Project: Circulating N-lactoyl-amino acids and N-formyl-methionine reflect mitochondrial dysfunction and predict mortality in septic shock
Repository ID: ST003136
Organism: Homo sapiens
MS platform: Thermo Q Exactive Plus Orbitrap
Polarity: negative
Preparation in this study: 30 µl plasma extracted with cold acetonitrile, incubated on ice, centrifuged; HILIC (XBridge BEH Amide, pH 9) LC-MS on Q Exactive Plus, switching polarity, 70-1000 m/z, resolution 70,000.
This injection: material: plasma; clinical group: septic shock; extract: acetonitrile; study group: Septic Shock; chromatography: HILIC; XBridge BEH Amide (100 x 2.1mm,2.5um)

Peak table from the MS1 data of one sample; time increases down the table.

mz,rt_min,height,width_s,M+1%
194.906,4.45,1.7e5,7,-
309.086,4.45,1.6e5,6,-
131.084,4.45,1.4e5,7,-
152.058,4.45,1.4e5,5,-
193.035,4.45,1.4e5,13,-
235.023,4.45,1.0e5,6,-
201.027,4.45,1.0e5,16,-
219.078,4.45,9.5e4,7,-
229.119,4.45,8.0e4,6,-
170.080,4.45,6.6e4,6,-
158.021,4.45,6.4e4,20,-
250.981,4.45,6.1e4,7,-
230.078,4.45,6.0e4,8,-
450.073,4.45,5.7e4,6,-
157.037,4.45,5.2e4,8,-
311.083,4.45,4.8e4,5,-
76.959,4.45,4.2e4,12,-
156.965,4.45,4.2e4,11,-
152.047,4.45,4.1e4,12,-
210.842,4.45,4.0e4,6,-
256.094,4.45,3.9e4,8,-
154.881,4.45,3.9e4,6,-
202.072,4.45,3.7e4,5,-
128.072,4.47,6.6e5,7,6
172.062,4.47,2.1e5,6,-
212.024,4.47,1.5e5,5,-
384.112,4.47,1.3e5,14,-
213.088,4.47,1.2e5,5,-
181.014,4.47,1.1e5,7,-
297.062,4.47,8.2e4,7,-
146.966,4.47,6.8e4,8,-
357.065,4.47,6.1e4,6,-
162.023,4.47,5.9e4,5,-
257.140,4.47,5.8e4,13,-
118.992,4.47,5.7e4,10,-
185.022,4.47,5.4e4,16,-
121.944,4.47,4.4e4,11,-
196.062,4.47,4.3e4,6,-
221.082,4.47,3.9e4,16,-
141.023,4.47,3.6e4,22,-
152.996,4.49,3.3e5,6,-
124.002,4.49,2.1e5,43,-
336.061,4.49,1.1e5,6,-
220.017,4.49,9.6e4,5,-
74.962,4.49,9.1e4,24,-
181.010,4.49,8.8e4,12,-
237.113,4.49,8.0e4,10,-
300.084,4.49,6.8e4,5,-
322.177,4.49,5.6e4,5,-
223.020,4.49,5.1e4,16,-
198.976,4.49,3.4e4,5,-
116.973,4.51,3.5e5,11,-
218.020,4.51,2.7e5,5,-
416.112,4.51,2.5e5,6,17
381.152,4.51,2.1e5,6,22
276.091,4.51,1.4e5,7,-
304.044,4.51,1.0e5,7,-
245.039,4.51,5.0e4,5,-
117.929,4.51,3.9e4,16,-
260.023,4.53,8.6e5,7,-
311.116,4.53,7.7e5,6,10
133.051,4.53,6.7e5,7,-
283.078,4.53,4.7e5,8,7
249.079,4.53,4.1e5,7,-
137.036,4.53,3.7e5,6,-
282.005,4.53,3.3e5,6,-
102.056,4.53,3.0e5,6,-
211.083,4.53,2.2e5,7,-
100.077,4.53,2.0e5,6,-
310.119,4.53,1.8e5,6,-
252.089,4.53,1.6e5,7,-
309.100,4.53,1.4e5,8,-
255.035,4.53,1.1e5,12,-
118.970,4.53,1.1e5,11,-
93.046,4.53,1.1e5,6,-
248.083,4.53,1.0e5,6,-
220.083,4.53,1.0e5,12,-
180.044,4.53,9.2e4,5,-
339.964,4.53,7.6e4,5,-
380.137,4.53,7.5e4,7,-
529.193,4.53,7.3e4,5,-
215.129,4.53,6.8e4,8,-
264.093,4.53,6.5e4,6,-
228.070,4.53,5.4e4,5,-
285.135,4.53,5.2e4,6,-
194.067,4.53,4.8e4,5,-
308.104,4.53,3.7e4,5,-
150.056,4.53,3.6e4,32,-
193.123,4.53,3.6e4,23,-
200.043,4.53,3.4e4,8,-
74.025,4.55,5.7e5,8,-
215.104,4.55,4.1e5,11,11
176.056,4.55,2.2e5,7,-
206.002,4.55,2.1e5,6,-
119.947,4.55,1.3e5,12,-
300.112,4.55,1.3e5,6,-
233.057,4.55,1.2e5,10,-
173.994,4.55,1.2e5,5,-
239.093,4.55,7.9e4,13,-
199.059,4.55,6.0e4,8,-
